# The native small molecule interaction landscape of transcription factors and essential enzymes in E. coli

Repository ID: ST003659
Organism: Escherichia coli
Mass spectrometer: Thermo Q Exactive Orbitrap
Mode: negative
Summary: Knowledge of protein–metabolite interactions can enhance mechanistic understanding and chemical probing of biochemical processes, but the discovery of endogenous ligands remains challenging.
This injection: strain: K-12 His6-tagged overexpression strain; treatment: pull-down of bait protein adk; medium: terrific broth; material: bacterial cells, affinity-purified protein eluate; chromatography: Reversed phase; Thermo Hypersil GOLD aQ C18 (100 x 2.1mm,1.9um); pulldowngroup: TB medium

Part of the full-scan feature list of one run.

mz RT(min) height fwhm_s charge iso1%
528.247 8.87 1.2e5 27 - -
271.154 8.87 1.1e5 21 - -
170.045 8.87 1.1e5 41 - -
509.242 8.87 1.1e5 9 - -
151.987 8.87 9.9e4 44 - -
216.087 8.87 9.5e4 27 - -
717.569 8.89 1.7e5 48 - -
231.123 8.89 1.4e5 76 - -
392.291 8.91 1.6e5 74 - -
138.969 8.91 1.2e5 19 - -
283.191 8.91 1.0e5 108 - -
479.286 8.93 1.3e5 36 - -
216.095 8.93 1.3e5 23 - -
201.039 8.93 1.2e5 6 - -
213.185 8.93 1.0e5 7 - -
153.018 8.93 9.8e4 14 - -
139.075 8.95 1.6e5 128 - -
165.054 8.95 1.3e5 28 - -
385.186 8.95 1.3e5 49 - -
139.039 8.95 1.2e5 55 - -
539.289 8.95 1.1e5 10 - -
482.304 8.95 9.1e4 14 - -
172.097 9.01 9.4e4 17 - -
130.050 9.03 1.1e5 14 - -
151.042 9.03 9.4e4 7 - -
203.055 9.05 1.2e5 25 - -
198.113 9.05 1.1e5 30 - -
185.100 9.05 1.0e5 42 - -
178.993 9.05 1.0e5 39 - -
161.044 9.05 9.7e4 8 - -
196.060 9.07 1.2e5 14 - -
301.165 9.09 1.2e5 42 - -
333.155 9.09 1.1e5 20 - -
246.106 9.12 1.1e5 20 - -
341.123 9.12 1.0e5 64 - -
281.248 9.14 1.5e5 8 - -
503.226 9.14 1.4e5 28 - -
257.066 9.14 1.3e5 66 - -
389.181 9.14 1.3e5 36 - -
244.118 9.14 1.2e5 28 - -
311.114 9.14 1.2e5 42 - -
673.347 9.14 1.2e5 9 - -
172.060 9.14 1.2e5 9 - -
528.248 9.14 1.2e5 12 - -
611.309 9.14 1.1e5 34 - -
502.231 9.14 1.1e5 25 - -
195.102 9.14 1.1e5 12 - -
327.108 9.14 1.1e5 20 - -
135.893 9.14 1.1e5 15 - -
154.050 9.14 1.1e5 44 - -
165.018 9.14 1.0e5 20 - -
189.076 9.14 1.0e5 7 - -
265.030 9.16 1.7e5 13 - -
369.241 9.16 1.5e5 36 - -
311.150 9.16 1.4e5 83 - -
228.087 9.16 1.3e5 66 - -
425.231 9.16 1.3e5 23 - -
201.039 9.16 1.3e5 10 - -
227.165 9.16 1.1e5 74 - -
355.140 9.16 1.1e5 23 - -
297.047 9.16 1.1e5 14 - -
199.133 9.16 1.0e5 490 - -
194.045 9.16 1.0e5 15 - -
274.137 9.16 9.3e4 29 - -
544.299 9.16 9.1e4 15 - -
247.118 9.16 8.4e4 17 - -
243.018 9.18 9.2e4 39 - -
130.050 9.20 1.0e5 24 - -
361.150 9.20 1.0e5 13 - -
118.013 9.20 9.3e4 12 - -
139.006 9.22 1.2e5 12 - -
271.013 9.22 1.0e5 21 - -
529.287 9.22 8.8e4 9 - -
385.186 9.24 1.2e5 20 - -
122.023 9.24 1.1e5 28 - -
123.007 9.24 1.1e5 28 - -
372.293 9.26 8.1e4 9 - -
325.129 9.28 1.0e5 8 - -
369.155 9.30 9.5e4 15 - -
387.293 9.30 9.3e4 8 - -
131.070 9.30 9.1e4 7 - -
265.265 9.34 1.5e5 19 - -
149.002 9.36 9.6e4 16 - -
279.163 9.36 9.5e4 22 - -
196.060 9.39 1.2e5 15 - -
373.150 9.39 1.0e5 25 - -
212.092 9.39 1.0e5 10 - -
143.047 9.39 9.5e4 19 - -
154.013 9.39 9.5e4 16 - -
163.075 9.41 1.2e5 24 - -
248.079 9.43 1.5e5 9 - -
225.024 9.43 1.4e5 10 - -
389.181 9.43 1.2e5 19 - -
139.937 9.43 1.1e5 12 - -
241.056 9.45 1.5e5 15 - -
158.081 9.45 1.1e5 40 - -
226.071 9.45 1.0e5 25 - -
343.158 9.47 1.3e5 9 - -
529.287 9.47 9.8e4 6 - -
169.016 9.47 9.4e4 21 - -
615.268 9.47 8.6e4 8 - -
943.203 9.49 1.8e5 13 1 66
941.203 9.51 1.3e5 17 - -
970.222 9.51 1.3e5 7 - -
746.462 9.51 1.0e5 9 - -
361.150 9.51 9.9e4 9 - -
968.223 9.53 1.1e5 6 - -
387.165 9.53 1.1e5 12 - -
415.197 9.53 1.1e5 14 - -
355.139 9.53 1.0e5 15 - -
659.294 9.55 1.1e5 10 - -
227.055 9.55 9.9e4 20 - -
224.027 9.57 1.7e5 23 - -
942.206 9.57 1.4e5 12 - -
135.893 9.57 1.3e5 15 - -
136.039 9.59 1.3e5 79 - -
149.002 9.59 1.1e5 9 - -
581.317 9.59 9.1e4 9 - -
139.006 9.59 8.7e4 10 - -
361.186 9.61 1.0e5 23 - -
1215.756 9.62 1.3e5 8 - -
451.032 9.62 1.3e5 16 - -
246.106 9.66 1.0e5 10 - -
341.124 9.66 8.3e4 6 - -
587.255 9.74 1.0e5 9 - -
130.049 9.74 9.0e4 12 - -
152.985 9.76 1.5e5 25 - -
465.270 9.76 1.5e5 36 - -
151.042 9.76 1.5e5 20 - -
1443.932 9.76 1.2e5 14 - -
178.843 9.76 1.2e5 7 - -
153.018 9.76 1.1e5 34 - -
491.322 9.76 1.1e5 15 - -
287.077 9.76 1.1e5 24 - -
231.050 9.76 1.1e5 12 - -
331.284 9.76 1.0e5 10 - -
385.186 9.76 1.0e5 6 - -
302.984 9.76 1.0e5 16 - -
161.893 9.76 9.8e4 15 - -
385.150 9.76 9.0e4 10 - -
117.018 9.78 9.8e4 34 - -
149.002 9.82 1.0e5 9 - -
573.268 9.82 9.2e4 13 - -
355.139 9.84 9.5e4 9 - -
327.190 9.84 9.3e4 7 - -
257.066 9.84 8.8e4 6 - -
415.233 9.86 8.8e4 5 - -
194.987 9.91 8.4e4 7 - -
459.223 9.93 9.6e4 7 - -
